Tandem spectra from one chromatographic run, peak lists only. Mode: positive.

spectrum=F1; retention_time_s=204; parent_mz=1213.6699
mz[136.037] = 6
mz[230.090] = 11
mz[337.209] = 14
mz[365.206] = 30
mz[376.212] = 5
mz[440.241] = 5
mz[577.299] = 5
mz[594.325] = 100
mz[595.328] = 28
mz[609.341] = 10
mz[717.400] = 5
mz[838.451] = 39
mz[839.455] = 13
mz[984.567] = 19
mz[985.571] = 8
mz[1001.516] = 14
mz[1002.525] = 7
mz[1213.674] = 49

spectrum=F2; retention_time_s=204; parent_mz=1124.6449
mz[342.168] = 10
mz[344.169] = 13
mz[454.223] = 5
mz[455.258] = 11
mz[472.234] = 11
mz[472.289] = 4
mz[583.323] = 37
mz[584.325] = 13
mz[585.327] = 4
mz[653.403] = 9
mz[682.393] = 6
mz[781.465] = 48
mz[782.468] = 20
mz[783.470] = 5
mz[926.506] = 100
mz[927.508] = 47
mz[928.511] = 15
mz[1124.647] = 50

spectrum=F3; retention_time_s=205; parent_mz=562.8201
mz[72.027] = 18
mz[118.045] = 19
mz[171.117] = 74
mz[199.080] = 51
mz[199.117] = 40
mz[227.078] = 62
mz[229.093] = 23
mz[245.105] = 32
mz[292.149] = 23
mz[326.157] = 23
mz[342.168] = 49
mz[344.169] = 100
mz[345.174] = 21
mz[358.199] = 19
mz[427.264] = 21
mz[455.260] = 65
mz[472.286] = 35
mz[555.328] = 20

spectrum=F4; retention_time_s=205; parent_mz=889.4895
mz[155.047] = 4
mz[217.109] = 10
mz[229.130] = 23
mz[245.106] = 10
mz[263.119] = 9
mz[286.158] = 10
mz[360.182] = 8
mz[383.219] = 100
mz[384.221] = 20
mz[399.192] = 6
mz[627.351] = 37
mz[628.354] = 14
mz[790.420] = 5
mz[889.488] = 20

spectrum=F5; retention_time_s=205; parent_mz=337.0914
mz[70.012] = 26
mz[83.995] = 9
mz[98.929] = 11
mz[101.905] = 15
mz[110.029] = 100
mz[120.039] = 16
mz[130.026] = 13
mz[147.075] = 21
mz[167.084] = 9
mz[179.060] = 8
mz[197.947] = 50
mz[215.960] = 24
mz[217.107] = 12
mz[244.143] = 24
mz[266.138] = 14
mz[274.953] = 8
mz[292.968] = 20
mz[337.092] = 30

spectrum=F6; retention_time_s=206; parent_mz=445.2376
mz[70.011] = 25
mz[86.047] = 12
mz[127.047] = 11
mz[136.037] = 100
mz[137.041] = 15
mz[155.046] = 29
mz[173.096] = 9
mz[217.108] = 42
mz[229.131] = 75
mz[235.121] = 46
mz[245.106] = 35
mz[263.121] = 9
mz[286.159] = 30
mz[302.134] = 11
mz[383.218] = 26
mz[384.224] = 9
mz[399.190] = 28
mz[441.217] = 11

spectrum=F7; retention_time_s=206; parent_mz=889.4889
mz[217.109] = 10
mz[229.130] = 26
mz[235.121] = 5
mz[245.105] = 11
mz[263.118] = 11
mz[286.159] = 14
mz[360.180] = 9
mz[383.218] = 100
mz[384.221] = 23
mz[399.193] = 6
mz[530.293] = 7
mz[627.350] = 37
mz[628.355] = 16
mz[790.421] = 4
mz[889.489] = 18

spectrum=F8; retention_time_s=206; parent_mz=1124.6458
mz[199.115] = 5
mz[342.168] = 6
mz[344.169] = 9
mz[455.255] = 11
mz[472.232] = 11
mz[555.329] = 6
mz[583.323] = 41
mz[584.325] = 11
mz[653.400] = 11
mz[781.465] = 55
mz[782.467] = 28
mz[783.471] = 8
mz[827.428] = 4
mz[926.504] = 100
mz[927.507] = 52
mz[928.507] = 19
mz[1124.646] = 51

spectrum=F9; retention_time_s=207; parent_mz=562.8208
mz[70.012] = 21
mz[171.117] = 100
mz[199.079] = 46
mz[199.116] = 31
mz[227.078] = 86
mz[229.093] = 26
mz[245.105] = 51
mz[292.149] = 26
mz[326.156] = 33
mz[342.169] = 67
mz[344.168] = 94
mz[358.198] = 29
mz[427.263] = 37
mz[455.258] = 74
mz[456.260] = 36
mz[472.285] = 37
mz[486.264] = 27
mz[555.326] = 28

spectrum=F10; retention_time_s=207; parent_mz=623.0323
mz[331.939] = 5
mz[351.948] = 5
mz[393.959] = 16
mz[413.969] = 10
mz[415.963] = 9
mz[455.981] = 13
mz[475.989] = 15
mz[477.983] = 27
mz[478.984] = 5
mz[540.003] = 75
mz[541.008] = 7
mz[558.015] = 28
mz[623.032] = 100

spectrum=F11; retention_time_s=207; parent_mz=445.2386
mz[70.010] = 25
mz[116.028] = 15
mz[120.038] = 20
mz[129.059] = 11
mz[136.037] = 100
mz[155.046] = 24
mz[173.097] = 13
mz[217.107] = 25
mz[229.132] = 90
mz[230.134] = 14
mz[235.122] = 42
mz[236.127] = 13
mz[245.107] = 40
mz[263.120] = 14
mz[286.159] = 30
mz[302.135] = 12
mz[383.220] = 36
mz[399.193] = 26

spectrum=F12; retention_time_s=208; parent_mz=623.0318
mz[289.925] = 7
mz[311.930] = 4
mz[331.940] = 9
mz[351.947] = 5
mz[353.942] = 4
mz[373.950] = 4
mz[393.961] = 20
mz[413.967] = 13
mz[415.964] = 14
mz[455.980] = 15
mz[457.977] = 5
mz[475.987] = 17
mz[477.984] = 31
mz[540.003] = 81
mz[541.006] = 10
mz[558.014] = 32
mz[559.020] = 4
mz[623.032] = 100

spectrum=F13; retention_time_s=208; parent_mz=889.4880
mz[217.108] = 10
mz[229.130] = 26
mz[245.105] = 10
mz[263.120] = 9
mz[286.160] = 8
mz[360.180] = 10
mz[383.219] = 100
mz[384.222] = 20
mz[399.194] = 4
mz[530.294] = 5
mz[627.350] = 38
mz[628.354] = 12
mz[889.488] = 18

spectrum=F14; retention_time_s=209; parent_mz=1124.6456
mz[199.124] = 7
mz[342.169] = 13
mz[344.171] = 15
mz[455.260] = 13
mz[472.238] = 13
mz[555.323] = 7
mz[583.320] = 45
mz[584.323] = 17
mz[585.329] = 9
mz[653.398] = 11
mz[781.463] = 58
mz[782.466] = 22
mz[783.478] = 11
mz[909.493] = 7
mz[926.508] = 100
mz[927.508] = 64
mz[928.514] = 18
mz[1124.649] = 52

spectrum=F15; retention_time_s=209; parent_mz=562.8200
mz[70.011] = 21
mz[72.028] = 21
mz[120.040] = 28
mz[171.118] = 52
mz[185.062] = 22
mz[199.081] = 38
mz[199.118] = 22
mz[227.079] = 26
mz[229.132] = 33
mz[245.108] = 29
mz[337.091] = 21
mz[344.169] = 100
mz[449.222] = 62
mz[455.259] = 37
mz[456.268] = 28
mz[472.287] = 32
mz[486.266] = 27
mz[555.334] = 29

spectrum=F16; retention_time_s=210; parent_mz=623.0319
mz[287.930] = 4
mz[289.926] = 4
mz[329.942] = 4
mz[331.941] = 9
mz[351.947] = 7
mz[353.942] = 4
mz[393.960] = 19
mz[413.967] = 11
mz[415.966] = 12
mz[455.981] = 16
mz[457.978] = 6
mz[475.988] = 20
mz[477.983] = 30
mz[478.983] = 4
mz[540.003] = 81
mz[541.006] = 9
mz[558.014] = 31
mz[623.032] = 100

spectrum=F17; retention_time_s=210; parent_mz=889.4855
mz[217.110] = 9
mz[229.130] = 22
mz[235.121] = 6
mz[244.102] = 6
mz[245.106] = 12
mz[263.121] = 11
mz[286.156] = 9
mz[360.178] = 7
mz[383.219] = 100
mz[384.221] = 24
mz[385.229] = 5
mz[399.191] = 9
mz[479.255] = 4
mz[530.302] = 7
mz[627.352] = 48
mz[628.356] = 18
mz[889.481] = 26

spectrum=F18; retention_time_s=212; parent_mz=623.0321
mz[289.925] = 4
mz[329.943] = 4
mz[331.939] = 7
mz[351.947] = 7
mz[393.960] = 16
mz[395.956] = 4
mz[413.968] = 10
mz[415.963] = 11
mz[455.981] = 16
mz[457.980] = 5
mz[475.988] = 18
mz[477.984] = 31
mz[478.981] = 4
mz[540.003] = 79
mz[541.004] = 9
mz[558.013] = 27
mz[559.016] = 5
mz[623.032] = 100

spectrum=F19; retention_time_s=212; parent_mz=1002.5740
mz[213.132] = 7
mz[217.108] = 8
mz[229.131] = 19
mz[376.211] = 9
mz[383.218] = 100
mz[384.222] = 27
mz[388.175] = 8
mz[399.190] = 12
mz[408.182] = 7
mz[473.271] = 7
mz[530.296] = 7
mz[620.348] = 11
mz[627.351] = 55
mz[628.354] = 25
mz[629.357] = 5
mz[790.416] = 19
mz[791.422] = 13
mz[1002.575] = 40

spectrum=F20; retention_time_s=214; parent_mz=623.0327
mz[289.925] = 5
mz[329.940] = 4
mz[331.940] = 9
mz[351.948] = 6
mz[353.941] = 4
mz[393.961] = 17
mz[413.968] = 10
mz[415.963] = 12
mz[455.981] = 15
mz[457.978] = 5
mz[475.986] = 18
mz[477.985] = 33
mz[540.003] = 88
mz[541.006] = 9
mz[558.015] = 29
mz[623.032] = 100

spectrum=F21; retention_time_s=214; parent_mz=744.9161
mz[169.102] = 49
mz[183.117] = 7
mz[197.101] = 15
mz[229.131] = 100
mz[230.135] = 17
mz[247.097] = 7
mz[338.122] = 52
mz[409.198] = 36
mz[410.203] = 9
mz[437.195] = 69
mz[438.199] = 15
mz[522.288] = 7
mz[550.285] = 21
mz[551.293] = 10
mz[607.307] = 10
mz[624.883] = 11
mz[625.384] = 10
mz[686.404] = 14

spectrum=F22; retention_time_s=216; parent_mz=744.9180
mz[70.009] = 9
mz[136.037] = 8
mz[169.103] = 44
mz[197.100] = 23
mz[211.119] = 8
mz[229.129] = 100
mz[230.133] = 11
mz[310.195] = 10
mz[338.123] = 44
mz[339.121] = 12
mz[367.227] = 10
mz[409.202] = 34
mz[410.206] = 11
mz[437.197] = 64
mz[441.755] = 9
mz[550.288] = 19
mz[551.288] = 8
mz[607.302] = 9

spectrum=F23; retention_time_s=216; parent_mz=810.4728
mz[263.118] = 21
mz[360.179] = 100
mz[361.184] = 14
mz[362.194] = 7
mz[467.772] = 5
mz[580.853] = 5
mz[638.356] = 7

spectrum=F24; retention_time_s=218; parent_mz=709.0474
mz[86.047] = 12
mz[141.064] = 9
mz[155.081] = 22
mz[183.085] = 7
mz[183.119] = 12
mz[197.101] = 7
mz[200.112] = 100
mz[201.094] = 7
mz[201.115] = 10
mz[211.115] = 11
mz[227.080] = 7
mz[228.112] = 28
mz[245.095] = 12
mz[312.173] = 10
mz[337.090] = 10
mz[632.996] = 25
mz[633.333] = 26
mz[633.669] = 12

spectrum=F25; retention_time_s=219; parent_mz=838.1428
mz[226.092] = 5
mz[245.091] = 100
mz[246.094] = 14
mz[314.175] = 5
mz[340.151] = 8
mz[342.171] = 10
mz[453.236] = 11
mz[455.258] = 11
mz[555.326] = 5
mz[583.325] = 34
mz[584.325] = 12
mz[585.323] = 5
mz[635.350] = 7
mz[638.349] = 10
mz[653.363] = 18
mz[654.367] = 9
mz[827.438] = 14
mz[828.438] = 7

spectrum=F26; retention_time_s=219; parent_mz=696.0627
mz[70.011] = 9
mz[197.100] = 7
mz[200.112] = 41
mz[228.112] = 15
mz[245.091] = 100
mz[246.093] = 15
mz[296.181] = 8
mz[331.147] = 7
mz[342.170] = 11
mz[360.182] = 6
mz[409.229] = 6
mz[427.263] = 7
mz[429.204] = 6
mz[455.259] = 13
mz[472.283] = 12
mz[583.322] = 26
mz[584.329] = 7
mz[638.351] = 15

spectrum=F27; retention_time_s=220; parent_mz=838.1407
mz[83.995] = 5
mz[226.097] = 8
mz[245.091] = 100
mz[246.095] = 11
mz[340.145] = 10
mz[342.169] = 10
mz[453.239] = 16
mz[455.253] = 8
mz[472.289] = 5
mz[537.303] = 5
mz[555.329] = 7
mz[583.323] = 34
mz[584.323] = 12
mz[638.353] = 11
mz[653.363] = 17
mz[654.364] = 11
mz[827.435] = 11
mz[828.437] = 8

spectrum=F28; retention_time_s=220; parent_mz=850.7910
mz[70.011] = 11
mz[115.043] = 7
mz[173.097] = 50
mz[198.096] = 8
mz[201.095] = 9
mz[226.093] = 34
mz[245.090] = 100
mz[246.092] = 10
mz[315.183] = 10
mz[340.150] = 36
mz[341.161] = 13
mz[425.237] = 12
mz[453.240] = 43
mz[635.358] = 8
mz[636.347] = 8
mz[653.366] = 18
mz[784.090] = 17
mz[784.420] = 9

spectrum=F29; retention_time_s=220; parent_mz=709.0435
mz[70.011] = 10
mz[126.017] = 6
mz[155.083] = 17
mz[183.089] = 12
mz[183.117] = 10
mz[200.111] = 100
mz[201.115] = 20
mz[228.106] = 7
mz[229.133] = 16
mz[245.090] = 7
mz[337.095] = 9
mz[490.210] = 6
mz[600.650] = 6
mz[633.338] = 20
mz[633.672] = 6
mz[634.002] = 7
mz[638.352] = 6
mz[706.263] = 7

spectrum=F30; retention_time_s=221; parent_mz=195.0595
mz[70.905] = 13
mz[72.883] = 7
mz[83.010] = 6
mz[108.991] = 7
mz[110.028] = 27
mz[111.941] = 5
mz[123.002] = 10
mz[132.919] = 35
mz[138.028] = 100
mz[139.028] = 8
mz[142.920] = 10
mz[148.938] = 7
mz[150.933] = 27
mz[168.944] = 6
mz[173.952] = 7
mz[195.059] = 27

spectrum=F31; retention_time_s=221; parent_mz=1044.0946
mz[245.090] = 100
mz[246.094] = 9
mz[355.149] = 4
mz[373.163] = 5
mz[455.259] = 5
mz[583.324] = 28
mz[584.328] = 12
mz[638.345] = 7
mz[827.434] = 33
mz[828.437] = 12
mz[829.448] = 7
mz[865.490] = 5
mz[1032.624] = 5

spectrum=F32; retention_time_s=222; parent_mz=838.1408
mz[163.001] = 6
mz[226.130] = 7
mz[245.090] = 100
mz[246.091] = 21
mz[340.155] = 8
mz[342.164] = 14
mz[355.150] = 10
mz[453.236] = 12
mz[454.229] = 6
mz[456.267] = 7
mz[486.269] = 9
mz[540.275] = 7
mz[583.322] = 34
mz[584.323] = 12
mz[638.344] = 15
mz[653.365] = 7
mz[654.357] = 7
mz[827.437] = 16

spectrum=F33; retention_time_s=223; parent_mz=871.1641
mz[226.092] = 6
mz[227.078] = 19
mz[230.086] = 6
mz[296.178] = 7
mz[340.148] = 7
mz[342.168] = 10
mz[344.169] = 100
mz[345.170] = 21
mz[453.240] = 12
mz[454.236] = 7
mz[455.257] = 10
mz[472.292] = 6
mz[583.320] = 31
mz[584.327] = 14
mz[635.349] = 10
mz[638.349] = 14
mz[653.363] = 30
mz[654.366] = 9

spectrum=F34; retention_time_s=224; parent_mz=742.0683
mz[70.011] = 9
mz[86.046] = 19
mz[155.083] = 16
mz[183.085] = 15
mz[195.087] = 6
mz[200.111] = 100
mz[201.114] = 20
mz[228.111] = 20
mz[230.087] = 6
mz[244.117] = 6
mz[268.109] = 6
mz[331.084] = 7
mz[337.097] = 9
mz[344.169] = 10
mz[666.021] = 21
mz[666.362] = 30
mz[666.697] = 14
mz[667.030] = 11

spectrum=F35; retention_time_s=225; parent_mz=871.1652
mz[86.046] = 8
mz[197.103] = 11
mz[227.077] = 21
mz[342.165] = 16
mz[344.168] = 100
mz[345.177] = 17
mz[453.246] = 17
mz[455.251] = 14
mz[472.251] = 9
mz[555.326] = 8
mz[583.321] = 31
mz[584.323] = 16
mz[585.327] = 8
mz[636.357] = 10
mz[637.351] = 11
mz[638.353] = 10
mz[653.367] = 35
mz[654.363] = 26

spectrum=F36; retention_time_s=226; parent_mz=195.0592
mz[70.905] = 6
mz[72.885] = 4
mz[83.015] = 5
mz[90.899] = 13
mz[98.930] = 8
mz[110.027] = 21
mz[123.001] = 13
mz[130.927] = 7
mz[132.920] = 30
mz[138.029] = 100
mz[142.915] = 6
mz[148.937] = 5
mz[150.933] = 30
mz[154.025] = 7
mz[168.949] = 11
mz[195.059] = 17

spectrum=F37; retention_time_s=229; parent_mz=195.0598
mz[72.884] = 6
mz[83.010] = 10
mz[90.901] = 6
mz[98.928] = 7
mz[107.005] = 5
mz[108.915] = 6
mz[108.996] = 6
mz[110.027] = 27
mz[123.001] = 17
mz[132.919] = 47
mz[135.005] = 4
mz[138.028] = 100
mz[139.030] = 5
mz[142.916] = 14
mz[150.933] = 32
mz[168.945] = 11
mz[173.954] = 4
mz[195.060] = 18

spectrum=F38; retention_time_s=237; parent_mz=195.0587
mz[70.903] = 13
mz[72.883] = 13
mz[83.009] = 6
mz[90.898] = 9
mz[100.898] = 5
mz[107.005] = 4
mz[110.026] = 13
mz[111.941] = 11
mz[123.003] = 14
mz[124.070] = 4
mz[132.919] = 16
mz[138.027] = 100
mz[142.915] = 5
mz[150.934] = 21
mz[173.947] = 5
mz[195.059] = 25

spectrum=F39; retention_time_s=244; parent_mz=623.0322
mz[289.925] = 5
mz[331.939] = 11
mz[351.948] = 6
mz[393.960] = 15
mz[413.967] = 11
mz[415.962] = 15
mz[455.980] = 16
mz[457.976] = 5
mz[475.987] = 19
mz[477.984] = 34
mz[478.986] = 4
mz[540.003] = 96
mz[541.005] = 10
mz[558.015] = 30
mz[559.016] = 4
mz[623.032] = 100

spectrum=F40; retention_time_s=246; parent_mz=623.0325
mz[289.925] = 4
mz[331.941] = 8
mz[351.947] = 7
mz[393.962] = 13
mz[413.968] = 12
mz[415.964] = 11
mz[455.981] = 15
mz[457.976] = 5
mz[475.988] = 22
mz[477.983] = 32
mz[478.985] = 4
mz[540.003] = 84
mz[541.006] = 9
mz[558.015] = 30
mz[559.016] = 5
mz[623.031] = 100

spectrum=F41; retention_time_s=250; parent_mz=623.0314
mz[289.925] = 5
mz[331.939] = 9
mz[351.949] = 7
mz[353.943] = 7
mz[393.960] = 16
mz[413.969] = 14
mz[415.964] = 10
mz[455.981] = 16
mz[457.977] = 7
mz[475.989] = 19
mz[477.984] = 34
mz[540.003] = 83
mz[541.005] = 8
mz[558.014] = 29
mz[559.021] = 4
mz[623.031] = 100

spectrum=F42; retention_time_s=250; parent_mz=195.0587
mz[72.885] = 7
mz[83.008] = 6
mz[98.931] = 6
mz[110.027] = 23
mz[111.031] = 6
mz[121.061] = 5
mz[123.002] = 14
mz[132.919] = 18
mz[135.008] = 8
mz[138.029] = 100
mz[150.932] = 36
mz[173.953] = 5
mz[195.058] = 26

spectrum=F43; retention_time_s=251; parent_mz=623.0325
mz[289.928] = 4
mz[290.910] = 4
mz[291.922] = 4
mz[331.939] = 8
mz[351.947] = 6
mz[393.960] = 18
mz[413.968] = 10
mz[415.963] = 11
mz[455.981] = 15
mz[457.974] = 4
mz[475.986] = 16
mz[477.984] = 31
mz[478.982] = 5
mz[540.003] = 79
mz[541.008] = 12
mz[558.014] = 27
mz[559.018] = 4
mz[623.032] = 100

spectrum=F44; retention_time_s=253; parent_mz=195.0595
mz[70.905] = 6
mz[83.011] = 9
mz[83.972] = 5
mz[90.900] = 18
mz[98.016] = 5
mz[100.901] = 6
mz[110.029] = 20
mz[123.003] = 17
mz[132.919] = 35
mz[138.029] = 100
mz[142.918] = 7
mz[150.935] = 27
mz[151.935] = 5
mz[168.948] = 6
mz[195.057] = 25

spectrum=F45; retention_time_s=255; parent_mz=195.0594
mz[70.905] = 7
mz[72.884] = 9
mz[83.011] = 9
mz[90.900] = 13
mz[98.928] = 7
mz[108.912] = 5
mz[110.028] = 37
mz[111.942] = 5
mz[123.002] = 16
mz[132.919] = 43
mz[135.004] = 7
mz[138.028] = 100
mz[139.031] = 12
mz[150.933] = 23
mz[168.944] = 5
mz[195.059] = 27

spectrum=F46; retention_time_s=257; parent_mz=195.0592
mz[72.885] = 9
mz[83.010] = 8
mz[90.898] = 8
mz[108.995] = 5
mz[110.026] = 15
mz[116.927] = 7
mz[123.004] = 13
mz[132.920] = 34
mz[134.959] = 5
mz[138.028] = 100
mz[148.932] = 6
mz[150.934] = 42
mz[154.039] = 7
mz[155.938] = 5
mz[168.950] = 4
mz[195.060] = 31

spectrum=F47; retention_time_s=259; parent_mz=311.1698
mz[104.989] = 7
mz[108.985] = 5
mz[111.000] = 16
mz[149.024] = 4
mz[153.019] = 34
mz[181.020] = 5
mz[181.091] = 7
mz[191.078] = 12
mz[209.091] = 100
mz[210.093] = 10
mz[237.088] = 15

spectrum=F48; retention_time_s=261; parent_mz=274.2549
mz[70.011] = 4
mz[88.026] = 7
mz[98.928] = 6
mz[102.045] = 3
mz[106.043] = 7
mz[116.943] = 6
mz[134.958] = 3
mz[194.972] = 4
mz[256.240] = 14
mz[257.246] = 4
mz[274.256] = 100

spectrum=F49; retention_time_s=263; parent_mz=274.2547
mz[84.031] = 4
mz[88.028] = 8
mz[98.928] = 6
mz[106.039] = 8
mz[107.049] = 4
mz[134.954] = 4
mz[168.951] = 4
mz[256.240] = 22
mz[257.247] = 7
mz[274.254] = 100

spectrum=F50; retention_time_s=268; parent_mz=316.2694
mz[71.032] = 6
mz[83.035] = 6
mz[95.038] = 8
mz[98.929] = 10
mz[104.989] = 47
mz[107.042] = 7
mz[109.058] = 12
mz[119.043] = 6
mz[121.057] = 5
mz[123.076] = 7
mz[137.095] = 6
mz[149.024] = 100
mz[150.028] = 9
mz[155.108] = 8
mz[161.095] = 8
mz[176.959] = 8
mz[256.246] = 6
mz[263.217] = 5

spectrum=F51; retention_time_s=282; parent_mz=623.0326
mz[331.939] = 10
mz[333.934] = 4
mz[351.947] = 5
mz[353.943] = 5
mz[393.961] = 20
mz[395.953] = 4
mz[413.968] = 13
mz[415.965] = 8
mz[455.982] = 13
mz[457.976] = 6
mz[475.985] = 19
mz[477.984] = 41
mz[540.002] = 91
mz[541.005] = 10
mz[558.014] = 31
mz[559.011] = 4
mz[623.033] = 100

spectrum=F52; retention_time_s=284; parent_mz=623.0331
mz[289.924] = 7
mz[331.939] = 10
mz[351.946] = 7
mz[353.944] = 4
mz[393.958] = 15
mz[413.968] = 10
mz[415.963] = 12
mz[455.980] = 15
mz[457.977] = 7
mz[475.989] = 18
mz[477.982] = 34
mz[540.003] = 85
mz[541.005] = 7
mz[558.015] = 29
mz[623.033] = 100

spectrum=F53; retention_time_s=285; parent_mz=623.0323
mz[289.925] = 5
mz[331.938] = 7
mz[351.946] = 8
mz[353.942] = 4
mz[393.960] = 19
mz[413.967] = 10
mz[415.963] = 12
mz[455.980] = 14
mz[457.980] = 4
mz[475.987] = 20
mz[477.984] = 34
mz[478.987] = 4
mz[540.003] = 86
mz[541.005] = 13
mz[558.016] = 31
mz[602.022] = 4
mz[623.032] = 100

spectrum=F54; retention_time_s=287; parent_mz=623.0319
mz[287.931] = 5
mz[289.923] = 4
mz[329.942] = 4
mz[331.937] = 8
mz[351.946] = 7
mz[353.944] = 5
mz[393.961] = 18
mz[413.967] = 14
mz[415.963] = 15
mz[455.979] = 21
mz[457.975] = 7
mz[475.988] = 18
mz[477.984] = 31
mz[478.983] = 5
mz[540.003] = 81
mz[541.002] = 8
mz[558.013] = 33
mz[623.032] = 100

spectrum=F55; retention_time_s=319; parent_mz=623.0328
mz[289.925] = 4
mz[331.940] = 8
mz[351.947] = 7
mz[393.963] = 16
mz[413.967] = 14
mz[415.961] = 9
mz[455.979] = 11
mz[457.973] = 6
mz[475.985] = 17
mz[477.984] = 33
mz[478.983] = 4
mz[540.003] = 100
mz[541.005] = 9
mz[558.014] = 34
mz[559.011] = 4
mz[623.030] = 100

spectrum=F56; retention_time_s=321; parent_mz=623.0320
mz[289.922] = 5
mz[331.939] = 4
mz[351.948] = 7
mz[393.961] = 16
mz[411.970] = 4
mz[413.966] = 9
mz[415.963] = 8
mz[455.979] = 12
mz[457.974] = 4
mz[475.987] = 15
mz[477.983] = 28
mz[540.003] = 75
mz[541.005] = 7
mz[558.015] = 28
mz[623.033] = 100

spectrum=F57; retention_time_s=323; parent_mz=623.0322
mz[287.930] = 5
mz[289.924] = 5
mz[291.924] = 5
mz[331.941] = 6
mz[351.945] = 8
mz[353.942] = 4
mz[373.955] = 5
mz[393.960] = 15
mz[413.968] = 14
mz[415.965] = 14
mz[455.983] = 16
mz[457.974] = 7
mz[475.987] = 18
mz[477.982] = 37
mz[540.003] = 100
mz[541.003] = 10
mz[558.016] = 34
mz[623.033] = 95

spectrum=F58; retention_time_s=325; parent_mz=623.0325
mz[289.926] = 4
mz[329.941] = 4
mz[331.938] = 6
mz[351.948] = 5
mz[353.940] = 5
mz[373.953] = 4
mz[393.960] = 12
mz[413.968] = 11
mz[415.966] = 12
mz[455.980] = 11
mz[475.987] = 17
mz[477.983] = 24
mz[540.003] = 73
mz[541.008] = 8
mz[558.014] = 28
mz[559.013] = 6
mz[623.032] = 100

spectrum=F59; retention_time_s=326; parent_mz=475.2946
mz[104.947] = 4
mz[128.914] = 8
mz[228.958] = 7
mz[251.025] = 91
mz[252.026] = 11
mz[307.093] = 95
mz[308.097] = 26
mz[309.092] = 6
mz[325.104] = 4
mz[337.095] = 7
mz[337.160] = 4
mz[363.161] = 100
mz[364.163] = 17
mz[365.161] = 6
mz[419.223] = 7
mz[473.305] = 5

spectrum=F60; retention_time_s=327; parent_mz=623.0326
mz[228.958] = 4
mz[289.925] = 6
mz[291.920] = 5
mz[331.941] = 12
mz[351.946] = 8
mz[353.942] = 4
mz[393.960] = 19
mz[395.964] = 4
mz[413.967] = 11
mz[415.966] = 8
mz[455.980] = 18
mz[457.975] = 5
mz[475.988] = 20
mz[477.983] = 33
mz[540.003] = 89
mz[541.006] = 11
mz[558.013] = 27
mz[623.032] = 100

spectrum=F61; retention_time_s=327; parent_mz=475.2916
mz[251.025] = 94
mz[252.027] = 10
mz[307.093] = 100
mz[308.097] = 18
mz[363.160] = 78
mz[364.161] = 17
mz[419.227] = 11
mz[473.333] = 10

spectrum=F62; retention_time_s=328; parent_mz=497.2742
mz[104.947] = 9
mz[107.922] = 4
mz[118.931] = 3
mz[123.003] = 3
mz[128.913] = 7
mz[186.967] = 14
mz[229.134] = 4
mz[441.211] = 18
mz[442.215] = 6
mz[497.277] = 100

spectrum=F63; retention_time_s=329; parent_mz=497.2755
mz[104.946] = 5
mz[128.915] = 7
mz[186.964] = 4
mz[385.142] = 3
mz[441.206] = 15
mz[442.208] = 3
mz[497.274] = 100

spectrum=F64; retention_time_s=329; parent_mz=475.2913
mz[104.946] = 5
mz[251.025] = 79
mz[252.031] = 9
mz[307.093] = 100
mz[308.095] = 17
mz[363.161] = 100
mz[364.167] = 24
mz[419.228] = 6
mz[473.338] = 10

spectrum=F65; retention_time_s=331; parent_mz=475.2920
mz[228.957] = 4
mz[251.025] = 92
mz[252.027] = 12
mz[307.093] = 100
mz[308.095] = 30
mz[363.160] = 83
mz[364.167] = 23
mz[419.226] = 9
mz[473.338] = 7

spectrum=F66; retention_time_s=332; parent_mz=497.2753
mz[104.948] = 3
mz[128.912] = 5
mz[186.968] = 2
mz[268.977] = 3
mz[337.086] = 2
mz[441.209] = 24
mz[442.213] = 9
mz[443.211] = 3
mz[497.274] = 100

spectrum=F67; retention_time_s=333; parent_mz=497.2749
mz[104.946] = 2
mz[128.915] = 2
mz[385.147] = 2
mz[441.208] = 34
mz[442.215] = 6
mz[497.274] = 100

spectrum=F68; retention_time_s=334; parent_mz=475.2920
mz[251.025] = 91
mz[252.028] = 13
mz[307.093] = 100
mz[308.097] = 19
mz[363.160] = 95
mz[364.164] = 20
mz[419.230] = 7

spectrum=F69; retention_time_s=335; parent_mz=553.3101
mz[228.959] = 7
mz[251.024] = 18
mz[304.953] = 5
mz[307.094] = 45
mz[308.096] = 14
mz[363.161] = 100
mz[364.163] = 22
mz[419.225] = 31
mz[420.228] = 6
mz[475.292] = 5
mz[550.622] = 4

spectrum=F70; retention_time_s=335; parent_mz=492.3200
mz[104.949] = 6
mz[186.964] = 5
mz[251.024] = 30
mz[307.093] = 58
mz[308.097] = 7
mz[363.160] = 100
mz[364.161] = 24
mz[419.226] = 29
mz[420.231] = 6
mz[441.210] = 19
mz[475.288] = 4

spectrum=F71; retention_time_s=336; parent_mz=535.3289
mz[228.963] = 5
mz[251.026] = 16
mz[307.092] = 34
mz[308.098] = 9
mz[363.160] = 88
mz[364.165] = 19
mz[419.226] = 22
mz[420.230] = 4
mz[441.209] = 16
mz[497.276] = 100
mz[498.278] = 18

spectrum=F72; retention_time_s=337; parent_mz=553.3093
mz[104.950] = 7
mz[107.923] = 5
mz[186.967] = 5
mz[228.959] = 18
mz[251.025] = 22
mz[307.095] = 56
mz[308.103] = 6
mz[363.160] = 100
mz[364.164] = 32
mz[419.223] = 29
mz[420.229] = 6
mz[550.628] = 5

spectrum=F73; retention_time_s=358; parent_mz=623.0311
mz[228.959] = 5
mz[289.922] = 7
mz[331.942] = 8
mz[351.948] = 5
mz[353.944] = 4
mz[393.961] = 11
mz[413.967] = 10
mz[414.961] = 4
mz[415.963] = 6
mz[455.981] = 11
mz[457.981] = 4
mz[475.987] = 17
mz[477.981] = 32
mz[478.980] = 5
mz[540.003] = 74
mz[541.005] = 9
mz[558.016] = 18
mz[623.034] = 100

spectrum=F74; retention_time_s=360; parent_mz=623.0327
mz[184.857] = 5
mz[228.958] = 6
mz[290.908] = 5
mz[331.939] = 8
mz[351.946] = 4
mz[371.954] = 4
mz[393.963] = 15
mz[395.960] = 4
mz[413.969] = 13
mz[415.961] = 9
mz[455.984] = 14
mz[475.986] = 17
mz[477.986] = 25
mz[478.991] = 4
mz[540.003] = 75
mz[541.008] = 10
mz[558.015] = 29
mz[623.032] = 100

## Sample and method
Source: Akkermansia muciniphila
Acquired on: impact HD
Sample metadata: strain: ATCC BAA-835; extract: 50% methanol-water; treatment: coffee extract; setting: anaerobic; time: 48 h; medium: diluted BHI
Title: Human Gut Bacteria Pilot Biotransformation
